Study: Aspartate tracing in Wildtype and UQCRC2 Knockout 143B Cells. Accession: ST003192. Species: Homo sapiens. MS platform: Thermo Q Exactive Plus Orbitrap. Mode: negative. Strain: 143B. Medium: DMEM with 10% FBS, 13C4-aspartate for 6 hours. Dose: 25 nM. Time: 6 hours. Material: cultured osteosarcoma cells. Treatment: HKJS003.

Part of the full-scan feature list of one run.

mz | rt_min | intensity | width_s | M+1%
301.065 | 9.04 | 2.2e5 | 7 | 12
329.061 | 9.04 | 3.2e4 | 10 | -
317.038 | 9.04 | 2.6e4 | 10 | -
89.042 | 9.06 | 1.2e5 | 19 | -
305.078 | 9.06 | 1.1e5 | 7 | -
187.023 | 9.06 | 5.7e4 | 17 | -
305.065 | 9.06 | 3.7e4 | 10 | -
272.054 | 9.06 | 3.0e4 | 11 | -
319.109 | 9.06 | 2.9e4 | 9 | -
214.188 | 9.06 | 2.6e4 | 19 | -
511.123 | 9.06 | 2.4e4 | 16 | -
484.118 | 9.06 | 2.7e4 | 10 | -
125.898 | 9.08 | 8.4e4 | 7 | -
133.026 | 9.08 | 6.4e4 | 16 | -
206.957 | 9.08 | 4.5e4 | 13 | -
109.028 | 9.08 | 3.7e4 | 11 | -
133.086 | 9.08 | 2.9e4 | 14 | -
362.993 | 9.08 | 2.8e4 | 13 | -
346.055 | 9.08 | 2.9e4 | 21 | -
287.049 | 9.10 | 2.3e5 | 10 | 10
132.034 | 9.10 | 1.3e5 | 16 | -
320.987 | 9.10 | 1.0e5 | 11 | -
247.093 | 9.10 | 7.1e4 | 12 | -
132.036 | 9.10 | 4.9e4 | 9 | -
295.076 | 9.10 | 4.8e4 | 10 | -
322.982 | 9.10 | 4.0e4 | 10 | -
156.102 | 9.10 | 2.9e4 | 13 | -
122.043 | 9.10 | 2.5e4 | 6 | -
343.117 | 9.10 | 2.4e4 | 12 | -
325.998 | 9.10 | 2.4e4 | 9 | -
291.063 | 9.11 | 1.8e5 | 10 | 9
325.000 | 9.11 | 8.9e4 | 10 | -
321.984 | 9.11 | 2.4e4 | 10 | -
136.045 | 9.13 | 1.7e5 | 6 | -
207.955 | 9.13 | 7.0e4 | 14 | -
209.973 | 9.13 | 6.9e4 | 17 | -
136.049 | 9.13 | 6.4e4 | 6 | -
287.037 | 9.13 | 5.2e4 | 9 | -
115.919 | 9.13 | 5.1e4 | 12 | -
100.932 | 9.13 | 4.6e4 | 12 | -
